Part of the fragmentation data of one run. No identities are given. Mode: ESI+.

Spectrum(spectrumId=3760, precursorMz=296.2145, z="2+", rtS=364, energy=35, m_z=[67.0540, 72.0805, 88.0754, 98.0961, 113.0594, 116.0702, 116.1066, 158.1171, 238.1724, 296.2142, 300.2165, 318.2270, 434.3105, 435.3136], abundance=[31, 146, 70, 177, 54, 206, 53, 237, 32, 1000, 34, 56, 135, 52])

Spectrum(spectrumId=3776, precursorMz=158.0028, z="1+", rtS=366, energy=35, m_z=[55.0540, 56.9646, 60.9862, 75.9351, 78.9967, 80.9447, 83.0488, 95.0851, 97.0072, 106.9916, 112.1116, 116.9659, 120.0232, 125.0021], abundance=[30, 24, 92, 44, 435, 36, 49, 26, 1000, 225, 29, 34, 49, 282])

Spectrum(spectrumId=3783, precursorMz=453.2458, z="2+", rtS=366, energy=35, m_z=[86.0961, 120.0805, 121.0838, 158.0920, 175.1188, 233.1648, 234.1683, 261.1596, 332.1973, 445.2519, 453.2459, 574.2950, 645.3327, 646.3351], abundance=[348, 1000, 56, 61, 92, 631, 79, 312, 56, 247, 195, 132, 438, 140])

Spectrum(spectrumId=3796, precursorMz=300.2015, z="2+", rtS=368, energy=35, m_z=[87.0438, 89.0594, 133.0855, 143.0936, 177.1119, 193.1384, 195.1224, 239.1485, 283.1749, 300.1988], abundance=[21, 989, 481, 35, 153, 35, 49, 32, 1000, 21])

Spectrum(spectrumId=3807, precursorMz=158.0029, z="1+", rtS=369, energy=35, m_z=[43.0177, 55.9343, 56.9646, 60.9862, 63.0018, 70.0649, 75.9351, 78.9967, 80.9447, 97.0072, 106.9916, 116.9615, 116.9659, 125.0022], abundance=[36, 29, 27, 213, 34, 23, 81, 1000, 50, 926, 510, 23, 45, 220])

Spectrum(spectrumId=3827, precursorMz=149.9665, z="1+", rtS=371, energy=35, m_z=[42.0337, 43.0177, 60.9863, 66.0417, 78.9969, 79.0540, 91.0539, 95.0489, 97.0072, 99.0031, 107.0726, 108.0805, 122.0188, 132.0806], abundance=[1000, 402, 721, 385, 640, 468, 892, 392, 364, 714, 659, 817, 830, 352])

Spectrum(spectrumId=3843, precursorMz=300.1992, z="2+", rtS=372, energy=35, m_z=[81.0696, 84.0805, 99.0438, 102.0910, 115.0386, 123.1165, 145.0492, 159.0647, 193.1381, 193.6397, 202.1069, 216.1226, 300.1986, 302.1959], abundance=[181, 106, 85, 812, 69, 419, 109, 89, 1000, 126, 366, 207, 553, 107])

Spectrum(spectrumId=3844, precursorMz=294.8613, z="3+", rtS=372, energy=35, m_z=[81.0696, 102.0910, 120.0805, 123.1164, 145.0492, 166.0858, 193.1381, 202.1069, 216.1226, 223.4872, 223.8218, 230.9092, 294.8610, 416.2273], abundance=[393, 1000, 727, 893, 258, 484, 657, 708, 487, 578, 211, 355, 385, 211])

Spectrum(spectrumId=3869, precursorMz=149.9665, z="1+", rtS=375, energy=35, m_z=[42.0337, 45.0333, 60.9864, 65.0383, 66.0418, 67.9346, 78.9967, 79.0541, 91.0540, 99.0030, 107.0726, 108.0805, 122.0188, 132.0034], abundance=[876, 467, 410, 430, 359, 712, 856, 364, 475, 791, 620, 547, 1000, 556])

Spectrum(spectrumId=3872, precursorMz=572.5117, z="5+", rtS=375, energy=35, m_z=[169.1334, 173.1283, 201.1232, 509.2670, 509.6010, 607.6638, 607.9979, 608.3318, 626.6705, 627.0045, 763.3963, 763.8975, 764.3978, 812.9303], abundance=[201, 342, 214, 246, 216, 279, 306, 209, 191, 200, 1000, 863, 482, 209])

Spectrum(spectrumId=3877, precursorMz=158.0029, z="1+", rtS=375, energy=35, m_z=[43.0177, 55.9341, 60.9862, 70.0648, 75.9351, 78.9967, 93.9457, 95.0853, 97.0073, 106.9916, 116.9616, 116.9659, 120.0233, 125.0022], abundance=[24, 22, 97, 23, 57, 445, 25, 46, 1000, 234, 21, 36, 55, 267])

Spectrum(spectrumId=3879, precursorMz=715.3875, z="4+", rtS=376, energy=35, m_z=[173.1281, 201.1228, 607.6636, 607.9980, 763.3962, 763.8975, 764.3977, 811.4338, 910.9907, 911.4923, 911.9925, 939.5010, 940.0022, 940.5032], abundance=[503, 382, 463, 373, 973, 814, 466, 368, 822, 1000, 477, 463, 535, 350])

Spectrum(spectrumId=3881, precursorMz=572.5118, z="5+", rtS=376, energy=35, m_z=[169.1329, 173.1280, 201.1228, 509.2668, 509.6009, 607.6638, 607.9979, 608.3314, 627.0048, 763.3967, 763.8980, 764.3987, 764.8989, 813.4320], abundance=[254, 369, 251, 201, 266, 219, 363, 249, 272, 725, 1000, 648, 268, 213])

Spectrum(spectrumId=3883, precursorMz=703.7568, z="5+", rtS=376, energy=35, m_z=[126.0548, 173.1284, 186.0761, 204.0865, 274.0921, 292.1030, 763.3974, 763.8983, 910.9916, 911.4937, 940.0038, 953.8477, 954.1819, 954.5148], abundance=[237, 253, 251, 484, 1000, 319, 417, 373, 329, 430, 263, 612, 553, 356])

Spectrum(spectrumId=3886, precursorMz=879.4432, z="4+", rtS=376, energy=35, m_z=[274.0917, 292.1027, 953.5118, 953.8462, 954.1805, 954.5139, 1021.2048, 1021.5388, 1021.8730, 1022.2075, 1075.5591, 1075.8906, 1216.1400, 1216.6443], abundance=[919, 289, 382, 599, 463, 254, 513, 701, 1000, 393, 408, 362, 345, 359])

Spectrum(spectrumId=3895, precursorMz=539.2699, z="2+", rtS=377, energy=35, m_z=[86.0963, 120.0806, 175.1189, 233.1649, 320.1240, 433.2078, 445.2515, 453.2453, 504.2450, 539.2693, 574.2935, 645.3305, 646.3333, 758.4138], abundance=[102, 1000, 102, 67, 252, 91, 309, 75, 84, 85, 335, 592, 139, 100])

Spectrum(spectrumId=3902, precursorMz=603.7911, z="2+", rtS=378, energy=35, m_z=[120.0806, 169.0605, 175.1188, 284.0874, 302.0981, 403.1609, 431.1555, 445.2511, 544.2392, 574.2931, 603.7903, 645.3300, 646.3328, 758.4135], abundance=[651, 115, 153, 232, 145, 154, 154, 455, 135, 406, 601, 1000, 243, 273])

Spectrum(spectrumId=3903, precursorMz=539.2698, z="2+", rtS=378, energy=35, m_z=[86.0961, 120.0803, 121.0837, 175.1185, 320.1236, 321.1265, 445.2512, 446.2536, 574.2933, 575.2962, 645.3305, 646.3333, 647.3356, 759.4174], abundance=[112, 1000, 235, 90, 198, 90, 193, 146, 168, 213, 293, 433, 121, 85])

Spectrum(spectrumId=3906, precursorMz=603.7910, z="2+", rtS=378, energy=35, m_z=[120.0805, 121.0839, 175.1188, 284.0875, 302.0983, 431.1556, 445.2514, 446.2543, 574.2936, 575.2966, 645.3307, 646.3335, 647.3358, 759.4171], abundance=[957, 219, 234, 317, 198, 194, 468, 283, 379, 349, 842, 1000, 246, 368])

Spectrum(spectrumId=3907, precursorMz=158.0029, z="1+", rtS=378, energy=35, m_z=[43.0177, 56.9645, 60.9862, 63.0019, 74.9373, 75.9351, 78.9967, 80.9446, 93.9457, 95.0852, 97.0072, 106.9916, 116.9661, 125.0021], abundance=[31, 39, 206, 49, 26, 81, 1000, 43, 25, 54, 902, 467, 34, 246])

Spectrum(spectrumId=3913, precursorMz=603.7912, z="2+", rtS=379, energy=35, m_z=[120.0803, 121.0837, 175.1186, 284.0872, 445.2507, 446.2534, 574.2932, 575.2958, 605.2942, 645.3301, 646.3327, 647.3354, 759.4164, 760.4193], abundance=[1000, 288, 234, 264, 375, 338, 294, 376, 381, 510, 820, 685, 222, 253])

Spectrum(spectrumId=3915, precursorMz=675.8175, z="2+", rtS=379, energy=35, m_z=[102.0548, 120.0806, 145.0607, 175.1189, 187.0714, 445.2517, 446.1516, 574.2941, 645.3311, 646.3335, 675.8176, 758.4144, 759.4174, 905.4821], abundance=[93, 156, 92, 87, 92, 224, 75, 182, 423, 107, 1000, 261, 87, 146])

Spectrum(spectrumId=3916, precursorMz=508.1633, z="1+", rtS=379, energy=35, m_z=[70.0648, 86.0960, 101.9422, 114.9412, 136.0751, 154.0679, 161.0594, 278.9096], abundance=[305, 442, 260, 253, 576, 1000, 557, 259])

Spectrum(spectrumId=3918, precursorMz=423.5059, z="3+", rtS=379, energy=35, m_z=[102.0546, 120.0804, 175.1185, 185.1029, 331.2082, 336.1220, 388.2296, 405.4947, 405.8288, 411.4982, 411.8323, 412.1657, 445.2508, 556.2825], abundance=[209, 634, 302, 176, 259, 318, 276, 348, 220, 1000, 614, 243, 432, 342])

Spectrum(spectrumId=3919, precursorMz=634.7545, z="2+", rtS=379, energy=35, m_z=[120.0803, 175.1185, 185.1028, 556.2825, 560.1606, 598.7328, 599.2343, 607.7380, 608.2394, 616.2449, 616.7432, 617.2442, 625.7482, 626.2491], abundance=[115, 98, 68, 266, 135, 114, 78, 396, 267, 132, 1000, 786, 218, 183])

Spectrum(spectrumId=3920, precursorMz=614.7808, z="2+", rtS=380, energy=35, m_z=[120.0803, 175.1184, 178.2893, 324.0795, 445.2508, 464.2349, 464.7362, 550.2597, 550.7607, 605.7751, 606.2753, 607.2802, 614.7807, 650.2855], abundance=[34, 47, 14, 16, 14, 47, 19, 41, 20, 57, 51, 13, 1000, 13])

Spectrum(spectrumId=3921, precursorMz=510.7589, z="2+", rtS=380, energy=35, m_z=[86.0963, 120.0806, 175.0865, 175.1189, 235.1077, 236.1109, 263.1025, 376.1864, 379.7112, 445.2516, 574.2936, 645.3307, 646.3334, 758.4139], abundance=[341, 218, 90, 133, 1000, 94, 509, 229, 109, 374, 360, 533, 146, 181])

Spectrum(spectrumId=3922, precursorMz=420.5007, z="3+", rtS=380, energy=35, m_z=[102.0545, 120.0803, 169.0602, 175.1185, 331.2081, 350.1280, 388.2294, 400.1447, 400.4783, 406.6700, 414.8320, 415.1657, 415.5002, 445.2508], abundance=[415, 872, 259, 539, 370, 258, 349, 291, 272, 225, 888, 567, 242, 1000])

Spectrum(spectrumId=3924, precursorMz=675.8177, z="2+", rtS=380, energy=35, m_z=[102.0546, 120.0804, 145.0604, 175.1186, 445.2509, 574.2931, 575.2958, 645.3302, 646.3331, 667.3129, 677.3205, 758.4136, 759.4165, 906.4846], abundance=[375, 590, 326, 335, 682, 463, 366, 1000, 960, 374, 696, 492, 709, 523])

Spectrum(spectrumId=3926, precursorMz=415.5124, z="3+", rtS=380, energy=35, m_z=[102.0545, 120.0803, 175.1184, 178.2906, 315.1479, 372.4972, 372.8317, 377.6387, 398.6841, 409.5080, 409.8412, 410.1750, 415.5114, 445.2513], abundance=[47, 138, 60, 46, 71, 99, 51, 59, 49, 646, 423, 146, 1000, 71])

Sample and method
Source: Homo sapiens
Acquired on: Thermo Orbitrap Fusion Lumos Tribrid
Run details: method: reversed-phase positive; material: bone marrow serum; treatment: CD19 CAR T cell therapy; clinical group: leukemia, short-term responder to CD19 CAR T therapy; time: day 28 after CAR T infusion; sample source: Bone marrow serum
Project: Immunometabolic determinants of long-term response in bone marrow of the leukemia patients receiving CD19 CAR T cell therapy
